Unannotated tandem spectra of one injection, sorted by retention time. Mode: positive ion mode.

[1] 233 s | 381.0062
221.1244 ... 6 | 177.0544 ... 75 | 151.0395 ... 11 | 145.0283 ... 100 | 117.0336 ... 11

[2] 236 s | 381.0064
381.0061 ... 100 | 307.9210 ... 4 | 267.1408 ... 3 | 216.1933 ... 7 | 216.1670 ... 6 | 209.1372 ... 3 | 177.0547 ... 23 | 166.0628 ... 3 | 145.0284 ... 13 | 95.8967 ... 3

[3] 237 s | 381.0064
381.0069 ... 100 | 268.2821 ... 4 | 216.1841 ... 24 | 177.0536 ... 14 | 54.0111 ... 4

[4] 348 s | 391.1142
364.0542 ... 15 | 363.0834 ... 14 | 347.0909 ... 62 | 345.0742 ... 83 | 331.0591 ... 13 | 329.0790 ... 20 | 287.0714 ... 100 | 286.0627 ... 19 | 285.0526 ... 11

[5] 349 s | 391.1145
347.0918 ... 46 | 345.0762 ... 52 | 331.0591 ... 14 | 329.0781 ... 11 | 313.0520 ... 8 | 287.0696 ... 100 | 286.0643 ... 8 | 221.1236 ... 11 | 78.0954 ... 6

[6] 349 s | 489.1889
489.1894 ... 100 | 458.6624 ... 2 | 401.1367 ... 31 | 380.1841 ... 2 | 336.1159 ... 2 | 334.0952 ... 9 | 333.0858 ... 3 | 313.6976 ... 2 | 216.1000 ... 12

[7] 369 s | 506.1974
506.1970 ... 100 | 438.1869 ... 19 | 416.3508 ... 6 | 316.1862 ... 6 | 304.2614 ... 5 | 108.9618 ... 5 | 76.9278 ... 7

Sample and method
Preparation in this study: LC-accurate mass MS/MS in positive ESI mode with a PFP column; mixtures of compound standards.
Sample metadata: method: positive ESI, PFP column; run type: standard; material: mixture of reference compounds (metabolites and exposome chemicals)
Dataset: 2022 CASMI Contest - Raw Data
